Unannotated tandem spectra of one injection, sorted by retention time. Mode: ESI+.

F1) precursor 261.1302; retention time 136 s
1) 261.1285		1000
2) 254.9573		143
3) 235.1735		96
4) 180.9748		79
5) 231.9391		77
6) 181.0666		70
7) 171.0375		68
8) 236.9539		68
9) 259.1138		68

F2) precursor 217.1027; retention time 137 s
1) 217.1010		1000
2) 188.9736		105
3) 161.9923		103
4) 177.9558		89
5) 192.9430		74
6) 212.0456		74
7) 215.0817		74
8) 210.9530		65
9) 130.9835		61
10) 171.0627		57
11) 131.0497		55
12) 195.9444		49
13) 212.9560		48
14) 211.9989		40

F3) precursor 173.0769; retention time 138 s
1) 173.0786		1000
2) 167.9486		208
3) 122.0173		167
4) 149.9417		121
5) 104.0098		95
6) 169.9419		89
7) 150.0131		87
8) 167.9755		85
9) 123.9701		83
10) 156.9611		81
11) 85.0290		72
12) 127.0771		64
13) 167.9980		59
14) 90.8992		51

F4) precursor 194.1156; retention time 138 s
1) 194.1149		1000
2) 135.0428		220
3) 121.9695		118
4) 177.1099		89
5) 135.8796		87
6) 159.0126		87
7) 172.9522		87
8) 175.0986		87
9) 145.0177		84
10) 174.9852		73
11) 135.0043		71
12) 136.0413		66
13) 170.9469		63
14) 170.9144		60

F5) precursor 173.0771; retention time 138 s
1) 173.0781		1000
2) 150.0134		272
3) 167.9527		137
4) 132.0051		66
5) 88.0145		64
6) 168.0271		64
7) 122.0159		60
8) 90.9030		57
9) 102.9689		57
10) 106.0482		57
11) 109.0992		57
12) 148.9804		53
13) 149.9326		53
14) 92.9017		52

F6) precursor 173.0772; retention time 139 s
1) 173.0758		1000
2) 150.0141		191
3) 167.0148		102
4) 149.9443		89
5) 112.9512		79
6) 140.0264		76
7) 151.9604		74
8) 167.9420		66
9) 131.9481		56
10) 150.9425		56
11) 140.9471		53
12) 168.0240		53

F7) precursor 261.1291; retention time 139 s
1) 261.1294		1000
2) 213.9815		102
3) 119.0423		79
4) 238.9161		71
5) 105.0696		69
6) 170.0854		62
7) 256.9553		62
8) 204.9450		56
9) 107.0869		54
10) 202.9570		54
11) 227.0152		52

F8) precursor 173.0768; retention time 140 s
1) 173.0778		1000
2) 150.0117		430
3) 149.9380		134
4) 167.9438		132
5) 120.9819		130
6) 162.0066		128
7) 169.9434		75
8) 84.9346		70
9) 133.9256		66
10) 102.9713		64
11) 148.9716		59
12) 144.9829		51
13) 92.8966		49
14) 168.9500		42

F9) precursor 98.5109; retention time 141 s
1) 96.0071		1000
2) 87.0030		712

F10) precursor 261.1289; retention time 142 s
1) 261.1280		1000
2) 259.1156		133
3) 177.9567		86
4) 87.0408		79
5) 221.1485		79
6) 247.9614		79
7) 95.0831		77
8) 199.1696		77
9) 114.9614		70
10) 238.8861		63
11) 119.9723		61
12) 130.9989		61
13) 227.9565		61
14) 128.1067		56

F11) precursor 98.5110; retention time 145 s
1) 96.0070		1000
2) 87.0036		730
3) 90.9449		153
4) 97.0095		139
5) 96.0994		55

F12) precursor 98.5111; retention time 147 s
1) 96.0095		1000
2) 98.5108		864
3) 87.0034		846
4) 89.5039		141
5) 96.5082		108
6) 88.4875		73
7) 89.9996		68
8) 96.2107		43

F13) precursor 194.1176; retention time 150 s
1) 194.1138		1000
2) 89.0571		594
3) 133.0834		268
4) 135.0417		219
5) 90.0623		188
6) 169.9561		170
7) 175.0919		156
8) 142.9965		152
9) 170.9426		121
10) 136.0460		107

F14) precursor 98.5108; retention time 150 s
1) 96.0082		1000
2) 87.0022		330
3) 90.9478		158
4) 89.9499		62
5) 96.0548		28

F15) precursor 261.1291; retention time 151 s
1) 261.1295		1000
2) 180.9599		65
3) 256.9288		64
4) 232.0775		62
5) 155.1070		53
6) 185.0772		53
7) 146.9591		51
8) 221.0457		49
9) 235.0216		47
10) 237.9473		40

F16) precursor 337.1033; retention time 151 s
1) 337.1029		1000
2) 293.0000		182
3) 312.9797		175
4) 220.9145		164
5) 153.0221		161
6) 187.9650		142
7) 335.0909		135
8) 195.0100		131
9) 214.9223		131
10) 123.1147		120
11) 153.9426		120
12) 314.8401		120
13) 324.0508		117
14) 236.8734		113

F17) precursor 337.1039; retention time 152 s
1) 337.1021		1000
2) 266.9554		229
3) 298.9194		188
4) 118.0035		172
5) 190.9305		172
6) 232.1031		172
7) 133.9675		143
8) 275.0621		143
9) 335.2711		143
10) 189.0818		127
11) 258.1087		119
12) 135.1119		115
13) 314.1406		115
14) 303.2975		111

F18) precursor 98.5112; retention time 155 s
1) 96.0082		1000
2) 87.0026		178
3) 95.0097		122
4) 95.9760		73
5) 88.0206		58

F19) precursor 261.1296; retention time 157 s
1) 261.1292		1000
2) 196.9543		90
3) 215.9630		87
4) 176.0465		85
5) 198.1509		85
6) 196.9860		78
7) 195.1405		76
8) 257.8906		76
9) 208.8763		71
10) 123.1175		66
11) 239.0720		64
12) 259.0650		50
13) 243.1909		47
14) 258.8943		43

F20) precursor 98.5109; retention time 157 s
1) 96.0074		1000
2) 87.0026		517
3) 97.0065		107
4) 86.0060		71
5) 95.0291		68
6) 95.0156		66
7) 88.0052		51

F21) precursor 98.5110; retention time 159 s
1) 96.0086		1000
2) 87.0033		731
3) 87.0393		170
4) 87.0975		146
5) 89.9392		126
6) 97.0080		63
7) 86.0048		47

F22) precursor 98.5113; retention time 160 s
1) 87.0030		1000
2) 96.0082		779
3) 95.0134		134

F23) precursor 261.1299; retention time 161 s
1) 261.1313		1000
2) 259.1175		156
3) 212.9555		84
4) 156.1380		79
5) 255.8832		65
6) 231.2405		60
7) 204.0136		58
8) 210.0631		58
9) 239.8863		58
10) 154.0735		56
11) 139.9827		54
12) 222.9428		54

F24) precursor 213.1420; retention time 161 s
1) 213.1392		1000
2) 149.9412		209
3) 129.0483		195
4) 145.0410		164
5) 195.1294		144
6) 128.9676		136
7) 167.9512		136
8) 193.9768		127
9) 90.9041		116
10) 159.1149		104
11) 128.9525		102
12) 171.9718		96
13) 131.0293		82
14) 106.0326		65

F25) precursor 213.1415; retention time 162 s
1) 213.1401		1000
2) 195.1276		238
3) 129.0483		229
4) 154.9382		206
5) 167.9478		196
6) 143.9920		187
7) 177.0881		187
8) 188.9177		173
9) 123.0767		159
10) 111.0375		154
11) 190.9347		154
12) 131.0250		150
13) 149.9300		150
14) 95.0814		131

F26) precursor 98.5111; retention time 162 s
1) 96.0086		1000
2) 87.0034		548
3) 90.9477		197
4) 87.0493		130

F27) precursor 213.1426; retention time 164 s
1) 213.1416		1000
2) 167.9496		263
3) 143.9964		256
4) 129.0475		232
5) 149.9377		219
6) 102.9704		209
7) 181.0849		151
8) 142.9845		148
9) 183.1733		125
10) 109.0731		111
11) 120.9841		111
12) 155.1098		108
13) 166.9517		104
14) 179.0984		101

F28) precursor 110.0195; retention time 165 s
1) 96.0074		1000
2) 87.0034		446
3) 99.0104		325
4) 105.0136		157
5) 104.0148		133

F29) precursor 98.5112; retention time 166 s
1) 96.0091		1000
2) 87.0021		271
3) 90.9479		242
4) 86.0059		238

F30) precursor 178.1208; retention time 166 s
1) 178.1238		1000
2) 91.0531		260
3) 119.0479		188
4) 76.9281		122
5) 153.9570		111
6) 95.0844		108
7) 148.0844		97
8) 119.0835		90
9) 132.9542		90
10) 149.1059		73

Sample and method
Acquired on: maXis
This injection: run type: blank; method: RP C18 LC-MS/MS positive, maXis qTOF
Dataset: AMG 500 antibiotics 09222016
Tags: Fecal, American Gut, antibiotic
